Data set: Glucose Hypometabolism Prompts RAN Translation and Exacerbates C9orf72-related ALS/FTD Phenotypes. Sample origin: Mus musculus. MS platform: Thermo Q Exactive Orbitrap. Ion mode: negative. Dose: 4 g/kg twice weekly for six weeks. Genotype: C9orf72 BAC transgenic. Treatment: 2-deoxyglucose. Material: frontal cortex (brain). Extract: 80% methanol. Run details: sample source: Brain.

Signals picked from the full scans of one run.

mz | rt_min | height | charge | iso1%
161.045 | 12.28 | 3.7e5 | - | -
239.034 | 12.28 | 2.2e5 | - | -
157.050 | 12.28 | 8.3e4 | - | -
258.038 | 12.28 | 7.4e4 | - | -
159.066 | 12.28 | 5.9e4 | - | -
803.104 | 12.28 | 5.6e4 | - | -
166.054 | 12.28 | 5.1e4 | - | -
132.982 | 12.28 | 3.6e4 | - | -
251.052 | 12.28 | 3.6e4 | - | -
168.991 | 12.30 | 1.8e5 | - | -
283.264 | 12.30 | 1.3e5 | - | -
174.060 | 12.30 | 9.5e4 | - | -
303.049 | 12.30 | 8.2e4 | - | -
189.040 | 12.30 | 4.4e4 | - | -
231.099 | 12.30 | 4.4e4 | - | -
260.023 | 12.30 | 4.3e4 | - | -
134.025 | 12.30 | 3.5e4 | - | -
147.049 | 12.30 | 3.3e4 | - | -
291.027 | 12.30 | 3.0e4 | - | -
344.039 | 12.32 | 2.6e5 | 1 | 12
71.014 | 12.32 | 7.9e4 | - | -
372.971 | 12.32 | 7.0e4 | - | -
232.979 | 12.32 | 4.5e4 | - | -
390.981 | 12.32 | 3.9e4 | - | -
504.000 | 12.32 | 3.5e4 | - | -
256.991 | 12.32 | 2.8e4 | - | -
366.068 | 12.34 | 3.4e5 | 1 | 13
384.078 | 12.34 | 1.7e5 | 1 | 15
201.026 | 12.34 | 1.5e5 | - | -
522.088 | 12.34 | 1.0e5 | - | -
174.992 | 12.34 | 9.2e4 | - | -
156.998 | 12.34 | 9.0e4 | - | -
303.035 | 12.34 | 6.2e4 | - | -
233.078 | 12.34 | 5.2e4 | - | -
203.104 | 12.34 | 4.2e4 | - | -
167.035 | 12.34 | 3.9e4 | - | -
237.124 | 12.34 | 3.8e4 | - | -
100.986 | 12.34 | 3.1e4 | - | -
302.533 | 12.36 | 3.5e5 | - | -
628.056 | 12.36 | 8.8e4 | - | -
247.039 | 12.36 | 7.4e4 | - | -
369.022 | 12.36 | 6.3e4 | - | -
448.004 | 12.36 | 5.2e4 | - | -
187.025 | 12.36 | 5.2e4 | - | -
187.098 | 12.36 | 5.1e4 | - | -
117.075 | 12.36 | 4.1e4 | - | -
544.070 | 12.36 | 4.0e4 | - | -
174.058 | 12.36 | 3.9e4 | - | -
618.086 | 12.36 | 3.4e4 | - | -
227.202 | 12.36 | 3.3e4 | - | -
138.031 | 12.36 | 3.2e4 | - | -
154.015 | 12.38 | 1.9e5 | - | -
404.060 | 12.38 | 1.8e5 | - | -
231.027 | 12.38 | 1.0e5 | - | -
686.722 | 12.38 | 5.4e4 | - | -
401.057 | 12.38 | 4.4e4 | - | -
133.052 | 12.38 | 3.1e4 | - | -
169.099 | 12.38 | 3.1e4 | - | -
83.014 | 12.38 | 3.1e4 | - | -
695.087 | 12.38 | 3.0e4 | - | -
203.067 | 12.38 | 3.0e4 | - | -
78.959 | 12.40 | 3.5e5 | - | -
98.967 | 12.40 | 8.7e4 | - | -
600.086 | 12.40 | 7.3e4 | - | -
421.039 | 12.40 | 5.0e4 | - | -
122.033 | 12.40 | 4.6e4 | - | -
87.045 | 12.40 | 2.8e4 | - | -
383.047 | 12.40 | 2.8e4 | - | -
266.968 | 12.42 | 9.4e4 | - | -
253.050 | 12.42 | 7.8e4 | - | -
159.030 | 12.42 | 7.4e4 | - | -
91.029 | 12.42 | 4.6e4 | - | -
155.035 | 12.42 | 4.4e4 | - | -
704.051 | 12.42 | 4.3e4 | - | -
119.030 | 12.42 | 3.6e4 | - | -
123.028 | 12.42 | 3.0e4 | - | -
234.158 | 12.42 | 2.6e4 | - | -
119.069 | 12.42 | 2.5e4 | - | -
402.995 | 12.44 | 3.7e5 | - | -
523.999 | 12.44 | 1.1e5 | - | -
542.994 | 12.44 | 1.1e5 | - | -
165.040 | 12.44 | 7.9e4 | - | -
202.036 | 12.44 | 7.9e4 | - | -
254.034 | 12.44 | 4.6e4 | - | -
640.971 | 12.44 | 4.4e4 | - | -
99.020 | 12.44 | 3.7e4 | - | -
296.982 | 12.44 | 3.6e4 | - | -
262.093 | 12.44 | 3.4e4 | - | -
334.974 | 12.44 | 3.2e4 | - | -
621.976 | 12.44 | 3.0e4 | - | -
369.994 | 12.46 | 1.8e5 | - | -
237.989 | 12.46 | 1.4e5 | - | -
286.981 | 12.46 | 5.6e4 | - | -
88.988 | 12.46 | 4.9e4 | - | -
386.974 | 12.46 | 4.7e4 | - | -
328.993 | 12.46 | 4.1e4 | - | -
115.015 | 12.46 | 4.0e4 | - | -
167.997 | 12.46 | 3.8e4 | - | -
142.999 | 12.46 | 2.8e4 | - | -
195.019 | 12.48 | 1.8e5 | - | -
194.934 | 12.48 | 1.6e5 | - | -
510.859 | 12.48 | 1.2e5 | - | -
496.863 | 12.48 | 9.8e4 | - | -
163.025 | 12.48 | 9.2e4 | - | -
684.831 | 12.48 | 8.4e4 | - | -
254.959 | 12.48 | 8.2e4 | - | -
322.000 | 12.48 | 6.4e4 | - | -
185.082 | 12.48 | 5.7e4 | - | -
199.170 | 12.48 | 4.2e4 | - | -
159.005 | 12.48 | 3.9e4 | - | -
176.951 | 12.48 | 3.5e4 | - | -
273.002 | 12.48 | 3.1e4 | - | -
428.856 | 12.48 | 3.0e4 | - | -
152.046 | 12.48 | 2.9e4 | - | -
610.799 | 12.50 | 3.5e5 | - | -
224.023 | 12.50 | 3.3e5 | - | -
424.966 | 12.50 | 2.2e5 | - | -
586.854 | 12.50 | 1.8e5 | - | -
398.886 | 12.50 | 1.7e5 | - | -
193.035 | 12.50 | 1.2e5 | - | -
117.014 | 12.50 | 1.0e5 | - | -
608.836 | 12.50 | 7.2e4 | - | -
308.058 | 12.50 | 7.0e4 | - | -
121.039 | 12.50 | 6.6e4 | - | -
270.986 | 12.50 | 5.3e4 | - | -
139.980 | 12.50 | 4.6e4 | - | -
397.889 | 12.50 | 4.3e4 | - | -
291.012 | 12.50 | 4.3e4 | - | -
138.980 | 12.50 | 4.1e4 | - | -
73.233 | 12.50 | 4.0e4 | - | -
155.071 | 12.50 | 3.7e4 | - | -
139.040 | 12.50 | 3.1e4 | - | -
158.925 | 12.52 | 1.8e5 | - | -
404.053 | 12.52 | 1.4e5 | - | -
140.977 | 12.52 | 1.3e5 | - | -
448.911 | 12.52 | 6.9e4 | - | -
392.904 | 12.52 | 5.8e4 | - | -
316.869 | 12.52 | 5.8e4 | - | -
485.101 | 12.52 | 5.8e4 | - | -
116.983 | 12.52 | 5.1e4 | - | -
202.072 | 12.52 | 4.1e4 | - | -
522.943 | 12.52 | 3.7e4 | - | -
256.981 | 12.52 | 3.5e4 | - | -
732.722 | 12.52 | 3.4e4 | - | -
226.012 | 12.52 | 3.3e4 | - | -
203.056 | 12.52 | 3.1e4 | - | -
517.998 | 12.52 | 3.1e4 | - | -
80.963 | 12.52 | 2.6e4 | - | -
96.944 | 12.55 | 2.8e5 | - | -
122.025 | 12.55 | 2.4e5 | - | -
117.015 | 12.55 | 2.1e5 | - | -
252.018 | 12.55 | 2.0e5 | - | -
420.022 | 12.55 | 2.0e5 | - | -
134.943 | 12.55 | 1.7e5 | - | -
198.918 | 12.55 | 1.5e5 | - | -
96.975 | 12.55 | 8.0e4 | - | -
175.946 | 12.55 | 7.3e4 | - | -
652.756 | 12.55 | 6.0e4 | - | -
835.212 | 12.55 | 5.2e4 | - | -
165.067 | 12.55 | 5.1e4 | - | -
767.747 | 12.55 | 4.5e4 | - | -
242.047 | 12.55 | 4.2e4 | - | -
205.072 | 12.55 | 4.2e4 | - | -
737.235 | 12.55 | 3.9e4 | - | -
255.913 | 12.55 | 3.5e4 | - | -
185.118 | 12.55 | 3.5e4 | - | -
546.887 | 12.55 | 2.8e4 | - | -
214.996 | 12.57 | 3.6e5 | - | -
285.049 | 12.57 | 2.9e5 | - | -
96.972 | 12.57 | 2.9e5 | - | -
103.040 | 12.57 | 1.7e5 | - | -
195.016 | 12.57 | 1.4e5 | - | -
383.026 | 12.57 | 1.3e5 | - | -
176.929 | 12.57 | 1.1e5 | - | -
786.224 | 12.57 | 5.9e4 | - | -
176.875 | 12.57 | 5.6e4 | - | -
194.574 | 12.57 | 3.1e4 | - | -
172.062 | 12.57 | 3.0e4 | - | -
234.008 | 12.57 | 2.9e4 | - | -
157.062 | 12.57 | 2.7e4 | - | -
158.925 | 12.59 | 1.5e5 | - | -
147.036 | 12.59 | 9.1e4 | - | -
136.040 | 12.59 | 8.1e4 | - | -
147.035 | 12.59 | 7.3e4 | - | -
157.087 | 12.59 | 7.0e4 | - | -
187.001 | 12.59 | 5.8e4 | - | -
131.091 | 12.59 | 5.6e4 | - | -
86.025 | 12.59 | 4.4e4 | - | -
232.902 | 12.59 | 4.4e4 | - | -
219.062 | 12.59 | 3.8e4 | - | -
178.051 | 12.59 | 2.6e4 | - | -
221.067 | 12.61 | 1.5e5 | - | -
113.024 | 12.61 | 1.2e5 | - | -
194.873 | 12.61 | 1.1e5 | - | -
135.945 | 12.61 | 9.4e4 | - | -
189.052 | 12.61 | 9.2e4 | - | -
190.018 | 12.61 | 8.7e4 | - | -
363.038 | 12.61 | 8.0e4 | - | -
767.246 | 12.61 | 7.4e4 | - | -
454.976 | 12.61 | 7.0e4 | - | -
161.036 | 12.61 | 3.6e4 | - | -
96.980 | 12.61 | 3.5e4 | - | -
257.176 | 12.61 | 3.3e4 | - | -
916.740 | 12.61 | 3.3e4 | - | -
96.977 | 12.61 | 3.1e4 | - | -
303.053 | 12.63 | 3.2e5 | - | -
252.993 | 12.63 | 1.8e5 | - | -
116.986 | 12.63 | 1.6e5 | - | -
302.057 | 12.63 | 8.2e4 | - | -
117.056 | 12.63 | 5.9e4 | - | -
290.034 | 12.63 | 4.9e4 | - | -
137.940 | 12.63 | 4.5e4 | - | -
330.879 | 12.63 | 3.8e4 | - | -
171.020 | 12.63 | 3.8e4 | - | -
112.015 | 12.63 | 3.6e4 | - | -
365.053 | 12.63 | 3.4e4 | - | -
182.046 | 12.63 | 3.3e4 | - | -
706.813 | 12.63 | 3.3e4 | - | -
212.075 | 12.63 | 3.0e4 | - | -
127.004 | 12.65 | 7.8e4 | - | -
818.262 | 12.65 | 7.5e4 | 2 | 59
216.013 | 12.65 | 6.8e4 | - | -
198.959 | 12.65 | 5.3e4 | - | -
251.996 | 12.65 | 4.5e4 | - | -
184.061 | 12.65 | 4.2e4 | - | -
172.098 | 12.65 | 2.6e4 | - | -
867.250 | 12.67 | 6.0e4 | 2 | 73
245.012 | 12.67 | 5.0e4 | - | -
96.976 | 12.67 | 4.8e4 | - | -
215.994 | 12.67 | 3.7e4 | - | -
261.038 | 12.67 | 3.3e4 | - | -
410.954 | 12.67 | 2.8e4 | - | -
240.970 | 12.67 | 2.8e4 | - | -
133.040 | 12.67 | 2.6e4 | - | -
848.272 | 12.69 | 1.2e5 | 2 | 68
304.991 | 12.69 | 1.0e5 | - | -
289.115 | 12.69 | 6.9e4 | - | -
314.993 | 12.69 | 5.7e4 | - | -
287.995 | 12.69 | 4.5e4 | - | -
158.910 | 12.69 | 3.6e4 | - | -
141.056 | 12.69 | 2.6e4 | - | -
312.977 | 12.71 | 7.3e4 | - | -
197.895 | 12.71 | 5.3e4 | - | -
174.049 | 12.71 | 3.9e4 | - | -
916.238 | 12.71 | 3.2e4 | - | -
178.884 | 12.71 | 2.7e4 | - | -
273.001 | 12.71 | 2.6e4 | - | -
170.997 | 12.73 | 1.6e5 | - | -
279.566 | 12.73 | 1.0e5 | - | -
259.013 | 12.73 | 7.8e4 | - | -
343.066 | 12.73 | 5.9e4 | - | -
632.781 | 12.73 | 3.2e4 | - | -
167.046 | 12.73 | 3.0e4 | - | -
89.002 | 12.73 | 2.8e4 | - | -
266.968 | 12.75 | 7.3e4 | - | -
139.007 | 12.75 | 5.8e4 | - | -
534.804 | 12.75 | 5.1e4 | - | -
199.001 | 12.75 | 4.5e4 | - | -
172.025 | 12.75 | 4.1e4 | - | -
296.978 | 12.75 | 4.1e4 | - | -
99.045 | 12.75 | 2.8e4 | - | -
929.299 | 12.78 | 9.7e4 | - | -
432.856 | 12.78 | 7.9e4 | - | -
273.008 | 12.78 | 5.6e4 | - | -
137.987 | 12.78 | 3.2e4 | - | -
128.040 | 12.78 | 2.9e4 | - | -
899.288 | 12.80 | 1.1e5 | 2 | 78
948.276 | 12.80 | 4.8e4 | 2 | 85
96.960 | 12.80 | 4.1e4 | - | -
168.991 | 12.80 | 2.9e4 | - | -
118.041 | 12.80 | 2.6e4 | - | -
474.812 | 12.82 | 3.6e4 | - | -
238.892 | 12.82 | 3.5e4 | - | -
434.864 | 12.82 | 3.4e4 | - | -
335.879 | 12.82 | 3.1e4 | - | -
154.062 | 12.82 | 2.6e4 | - | -
402.995 | 12.84 | 1.7e5 | - | -
929.800 | 12.84 | 9.0e4 | 2 | 57
458.853 | 12.84 | 4.6e4 | - | -
147.947 | 12.84 | 4.2e4 | - | -
283.987 | 12.84 | 3.7e4 | - | -
173.057 | 12.84 | 3.3e4 | - | -
204.999 | 12.84 | 3.3e4 | - | -
160.025 | 12.86 | 2.7e5 | - | -
387.010 | 12.86 | 2.2e5 | 1 | 9
241.060 | 12.86 | 7.6e4 | - | -
125.900 | 12.86 | 6.9e4 | - | -
89.021 | 12.86 | 4.4e4 | - | -
152.996 | 12.86 | 3.6e4 | - | -
119.030 | 12.86 | 3.3e4 | - | -
157.014 | 12.86 | 2.9e4 | - | -
158.127 | 12.86 | 2.7e4 | - | -
549.053 | 12.88 | 2.1e5 | 1 | 21
435.119 | 12.88 | 1.3e5 | 1 | 18
127.004 | 12.88 | 6.5e4 | - | -
314.065 | 12.88 | 5.0e4 | - | -
532.841 | 12.88 | 3.0e4 | - | -
319.043 | 12.90 | 1.7e5 | - | -
236.903 | 12.90 | 1.6e5 | - | -
980.314 | 12.90 | 7.9e4 | 2 | 70
417.021 | 12.90 | 6.4e4 | - | -
190.036 | 12.90 | 4.1e4 | - | -
454.838 | 12.90 | 3.3e4 | - | -
128.030 | 12.90 | 2.8e4 | - | -
446.977 | 12.90 | 2.6e4 | - | -
125.047 | 12.90 | 2.6e4 | - | -
352.890 | 12.93 | 1.2e5 | - | -
89.046 | 12.93 | 3.3e4 | - | -
128.039 | 12.93 | 2.7e4 | - | -
394.846 | 12.95 | 1.6e5 | 1 | 12
251.052 | 12.95 | 5.2e4 | - | -
89.027 | 12.95 | 3.5e4 | - | -
410.868 | 12.95 | 3.2e4 | - | -
356.862 | 12.95 | 2.7e4 | - | -
378.886 | 12.95 | 2.5e4 | - | -
332.890 | 12.97 | 7.2e4 | - | -
392.857 | 12.97 | 7.1e4 | - | -
255.913 | 12.97 | 6.4e4 | - | -
296.869 | 12.97 | 3.8e4 | - | -
316.876 | 12.97 | 3.4e4 | - | -
252.924 | 12.99 | 2.0e5 | - | -
425.081 | 12.99 | 1.8e5 | 1 | 20
312.891 | 12.99 | 8.6e4 | - | -
330.902 | 12.99 | 7.6e4 | - | -
374.847 | 12.99 | 7.2e4 | - | -
390.955 | 12.99 | 5.6e4 | - | -
272.924 | 12.99 | 5.5e4 | - | -
315.879 | 12.99 | 5.0e4 | - | -
350.901 | 12.99 | 4.5e4 | - | -
256.910 | 12.99 | 4.2e4 | - | -
220.046 | 12.99 | 3.9e4 | - | -
227.033 | 12.99 | 3.9e4 | - | -
274.872 | 12.99 | 3.7e4 | - | -
336.887 | 12.99 | 3.7e4 | - | -
523.057 | 12.99 | 3.4e4 | - | -
346.948 | 12.99 | 3.2e4 | - | -
298.931 | 12.99 | 2.8e4 | - | -
240.018 | 13.01 | 2.0e5 | 1 | 11
161.009 | 13.01 | 4.7e4 | - | -
242.991 | 13.01 | 4.6e4 | - | -
331.985 | 13.01 | 3.4e4 | - | -
284.947 | 13.01 | 3.4e4 | - | -
313.004 | 13.01 | 2.9e4 | - | -
436.965 | 13.03 | 6.0e4 | - | -
369.010 | 13.03 | 4.1e4 | - | -
134.025 | 13.03 | 2.5e4 | - | -
173.009 | 13.05 | 1.8e5 | - | -
234.914 | 13.05 | 9.7e4 | - | -
398.955 | 13.05 | 9.7e4 | - | -
181.014 | 13.05 | 9.2e4 | - | -
194.906 | 13.05 | 8.2e4 | - | -
341.012 | 13.05 | 5.8e4 | - | -
414.977 | 13.05 | 4.3e4 | - | -
210.008 | 13.05 | 3.7e4 | - | -
272.883 | 13.05 | 3.3e4 | - | -
209.009 | 13.05 | 3.2e4 | - | -
348.912 | 13.05 | 3.0e4 | - | -
200.943 | 13.05 | 2.7e4 | - | -
271.034 | 13.08 | 1.3e5 | - | -
483.031 | 13.08 | 8.5e4 | - | -
449.034 | 13.08 | 5.9e4 | - | -
119.031 | 13.08 | 3.9e4 | - | -
132.973 | 13.10 | 1.3e5 | - | -
272.947 | 13.10 | 9.1e4 | - | -
133.051 | 13.12 | 5.2e4 | - | -
138.056 | 13.12 | 4.1e4 | - | -
317.955 | 13.12 | 2.8e4 | - | -
349.054 | 13.12 | 2.8e4 | - | -
168.991 | 13.14 | 1.3e5 | - | -
125.900 | 13.14 | 7.3e4 | - | -
72.993 | 13.14 | 5.9e4 | - | -
100.040 | 13.14 | 4.6e4 | - | -
351.038 | 13.14 | 3.8e4 | - | -
71.014 | 13.16 | 3.5e5 | - | -
111.020 | 13.16 | 3.2e5 | - | -
118.051 | 13.16 | 7.9e4 | - | -
171.103 | 13.16 | 6.7e4 | - | -
127.897 | 13.16 | 3.5e4 | - | -
198.954 | 13.16 | 2.7e4 | - | -
115.051 | 13.16 | 2.6e4 | - | -
460.028 | 13.18 | 2.8e5 | 1 | 11
238.977 | 13.18 | 1.3e5 | - | -
133.226 | 13.18 | 9.2e4 | - | -
482.009 | 13.18 | 6.9e4 | - | -
247.166 | 13.18 | 6.0e4 | - | -
303.012 | 13.18 | 6.0e4 | - | -
159.010 | 13.18 | 4.9e4 | - | -
250.145 | 13.18 | 3.5e4 | - | -
160.061 | 13.18 | 2.9e4 | - | -
384.033 | 13.20 | 1.1e5 | 1 | 10
125.036 | 13.20 | 9.9e4 | - | -
725.108 | 13.20 | 9.3e4 | 1 | 18
156.066 | 13.20 | 7.8e4 | - | -
147.020 | 13.20 | 5.2e4 | - | -
348.026 | 13.20 | 4.8e4 | - | -
579.986 | 13.20 | 4.7e4 | - | -
350.950 | 13.20 | 4.0e4 | - | -
558.004 | 13.20 | 3.9e4 | - | -
237.981 | 13.20 | 2.6e4 | - | -
349.022 | 13.22 | 2.5e5 | 1 | 11
